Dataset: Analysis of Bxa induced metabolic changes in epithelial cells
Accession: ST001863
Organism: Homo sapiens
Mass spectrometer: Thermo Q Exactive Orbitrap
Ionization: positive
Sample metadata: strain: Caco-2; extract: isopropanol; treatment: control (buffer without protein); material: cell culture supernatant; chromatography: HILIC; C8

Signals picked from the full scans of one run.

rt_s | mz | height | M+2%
88 | 528.499 | 5.4e4 | -
88 | 73.828 | 4.3e4 | -
88 | 685.436 | 4.1e4 | 11
88 | 75.720 | 3.9e4 | -
88 | 736.543 | 3.6e4 | 13
88 | 73.829 | 2.8e4 | -
88 | 75.721 | 2.7e4 | -
88 | 514.483 | 2.6e4 | -
89 | 511.473 | 6.0e4 | -
89 | 72.703 | 5.1e4 | -
89 | 247.169 | 3.7e4 | -
89 | 497.457 | 3.5e4 | -
89 | 706.497 | 2.6e4 | -
89 | 722.609 | 1.8e4 | -
89 | 75.609 | 7.1e4 | -
90 | 468.390 | 6.7e4 | -
90 | 628.195 | 6.5e4 | 28
90 | 72.704 | 1.4e5 | -
90 | 72.815 | 7.6e4 | -
91 | 680.348 | 5.2e4 | -
91 | 554.176 | 5.1e4 | 22
91 | 70.812 | 4.6e4 | -
91 | 371.102 | 3.5e4 | 16
91 | 72.815 | 8.1e4 | -
91 | 72.815 | 6.1e4 | -
91 | 70.812 | 3.1e4 | -
92 | 72.704 | 1.5e5 | -
92 | 463.131 | 1.9e4 | -
92 | 688.500 | 2.5e4 | -
92 | 409.184 | 2.0e4 | -
92 | 393.207 | 3.3e4 | -
92 | 204.087 | 2.1e4 | -
92 | 473.318 | 1.9e4 | -
93 | 377.229 | 6.1e4 | 7
93 | 652.187 | 1.8e4 | -
93 | 532.162 | 8.5e4 | 6
93 | 329.160 | 3.8e4 | -
93 | 429.373 | 2.8e4 | -
93 | 431.095 | 2.7e4 | -
93 | 515.135 | 1.6e5 | 8
93 | 403.233 | 1.5e5 | -
93 | 659.288 | 1.4e5 | 9
93 | 420.332 | 7.2e4 | -
93 | 584.253 | 4.0e4 | -
93 | 413.267 | 2.9e4 | -
93 | 127.112 | 2.8e4 | -
94 | 788.288 | 8.5e4 | 11
94 | 428.268 | 2.4e4 | -
94 | 462.210 | 5.0e4 | -
94 | 353.121 | 3.1e4 | -
94 | 422.290 | 2.4e4 | -
94 | 537.192 | 1.9e4 | -
94 | 250.178 | 1.9e4 | -
94 | 389.269 | 1.3e5 | -
94 | 361.222 | 2.4e4 | -
94 | 405.264 | 2.4e4 | -
95 | 668.256 | 1.8e5 | 7
95 | 395.207 | 7.5e4 | -
95 | 172.115 | 5.6e4 | -
95 | 467.228 | 5.3e4 | -
95 | 251.047 | 3.0e4 | -
95 | 489.211 | 1.5e5 | -
95 | 337.144 | 5.5e4 | -
95 | 511.194 | 4.9e4 | -
95 | 556.255 | 4.7e4 | -
95 | 546.234 | 3.4e4 | -
95 | 553.390 | 2.6e4 | -
95 | 740.277 | 2.5e4 | -
95 | 345.257 | 2.0e4 | -
95 | 531.408 | 1.7e5 | 6
95 | 163.075 | 1.7e5 | -
95 | 512.286 | 1.1e5 | -
95 | 534.270 | 3.7e4 | -
95 | 596.234 | 3.5e4 | -
95 | 289.237 | 2.5e4 | -
95 | 311.295 | 2.3e4 | -
95 | 561.232 | 1.8e4 | -
95 | 365.136 | 1.8e4 | -
96 | 343.154 | 1.1e5 | -
96 | 542.207 | 4.8e4 | -
96 | 167.034 | 4.4e4 | -
96 | 562.323 | 4.2e4 | -
96 | 528.223 | 4.0e4 | -
96 | 452.338 | 3.9e4 | -
96 | 360.181 | 2.8e4 | -
96 | 353.139 | 2.3e4 | -
96 | 650.282 | 1.8e4 | -
96 | 504.281 | 1.3e5 | -
96 | 429.262 | 4.8e4 | -
96 | 583.216 | 4.0e4 | -
96 | 445.259 | 3.5e4 | -
96 | 422.186 | 2.5e4 | -
96 | 405.160 | 2.2e4 | -
96 | 149.023 | 1.9e5 | -
96 | 321.167 | 1.2e5 | 8
96 | 518.260 | 8.2e4 | -
96 | 576.302 | 2.4e4 | -
96 | 339.290 | 2.1e4 | -
96 | 606.292 | 1.8e4 | -
97 | 402.213 | 7.6e4 | -
97 | 424.306 | 5.0e4 | -
97 | 269.248 | 3.8e4 | -
97 | 514.192 | 3.5e4 | -
97 | 474.234 | 3.1e4 | -
97 | 315.123 | 3.1e4 | -
97 | 734.277 | 1.2e5 | 9
97 | 149.060 | 6.0e4 | -
97 | 428.998 | 2.8e4 | -
97 | 425.145 | 2.7e4 | -
97 | 281.102 | 2.0e4 | -
97 | 502.265 | 1.7e5 | -
97 | 386.209 | 5.6e4 | -
97 | 531.130 | 5.0e4 | -
97 | 295.227 | 3.0e4 | -
97 | 600.245 | 2.4e4 | -
97 | 548.157 | 2.0e4 | -
98 | 686.266 | 4.9e4 | -
98 | 338.212 | 4.8e4 | -
98 | 485.239 | 2.0e4 | -
98 | 619.200 | 1.9e4 | -
98 | 270.279 | 5.8e4 | -
98 | 458.275 | 4.6e4 | -
98 | 297.243 | 4.1e4 | -
98 | 377.196 | 3.5e4 | -
98 | 597.218 | 3.2e4 | -
98 | 562.286 | 3.2e4 | -
98 | 116.053 | 2.8e4 | -
98 | 281.081 | 2.3e4 | -
98 | 435.201 | 7.9e4 | -
98 | 351.180 | 4.3e4 | -
98 | 313.238 | 3.7e4 | -
98 | 492.223 | 3.0e4 | -
98 | 507.199 | 2.9e4 | -
98 | 330.264 | 2.0e4 | -
99 | 452.228 | 1.1e5 | -
99 | 620.365 | 7.3e4 | -
99 | 324.196 | 6.2e4 | -
99 | 542.224 | 2.3e4 | -
99 | 354.207 | 8.8e4 | -
99 | 336.196 | 6.3e4 | -
99 | 625.320 | 3.6e4 | -
99 | 289.195 | 3.3e4 | -
99 | 544.218 | 2.6e4 | -
99 | 338.111 | 2.0e4 | -
99 | 99.044 | 5.4e4 | -
99 | 553.187 | 3.5e4 | -
99 | 315.084 | 1.9e4 | -
99 | 478.265 | 1.8e4 | -
99 | 227.201 | 1.8e4 | -
100 | 322.181 | 1.0e5 | -
100 | 478.205 | 8.7e4 | -
100 | 231.086 | 7.3e4 | -
100 | 236.222 | 6.5e4 | -
100 | 255.196 | 4.8e4 | -
100 | 680.267 | 2.6e4 | -
100 | 606.349 | 2.5e4 | -
100 | 466.176 | 2.3e4 | -
100 | 133.049 | 2.2e4 | -
100 | 455.239 | 8.9e4 | -
100 | 472.266 | 8.8e4 | 27
100 | 550.270 | 7.1e4 | -
100 | 454.265 | 2.8e4 | -
100 | 507.222 | 2.6e4 | -
100 | 267.196 | 2.5e4 | -
100 | 527.194 | 2.4e4 | -
100 | 129.018 | 2.4e4 | -
100 | 285.206 | 2.2e4 | -
100 | 339.192 | 2.1e4 | -
100 | 283.227 | 1.8e4 | -
101 | 578.318 | 1.1e5 | -
101 | 648.630 | 3.8e4 | -
101 | 460.182 | 3.6e4 | -
101 | 650.645 | 3.3e4 | -
101 | 477.221 | 2.9e4 | -
101 | 371.134 | 5.2e4 | -
101 | 302.196 | 4.1e4 | -
101 | 253.180 | 3.7e4 | -
101 | 353.123 | 3.1e4 | -
101 | 416.192 | 2.7e4 | -
101 | 325.201 | 2.5e4 | -
101 | 597.272 | 2.5e4 | -
101 | 285.170 | 2.2e4 | -
101 | 470.260 | 2.1e4 | -
101 | 272.201 | 2.0e4 | -
101 | 393.116 | 6.5e4 | -
101 | 147.080 | 4.6e4 | -
101 | 622.614 | 2.9e4 | -
101 | 241.180 | 2.0e4 | -
101 | 446.275 | 1.9e4 | -
102 | 98.984 | 5.7e4 | -
102 | 448.255 | 4.1e4 | -
102 | 369.183 | 3.8e4 | -
102 | 529.205 | 2.5e4 | -
102 | 304.212 | 2.2e4 | -
102 | 434.275 | 2.2e4 | -
102 | 155.047 | 2.1e4 | -
102 | 508.276 | 2.1e4 | -
102 | 288.217 | 1.8e4 | -
102 | 265.104 | 1.1e5 | -
102 | 334.186 | 8.9e4 | -
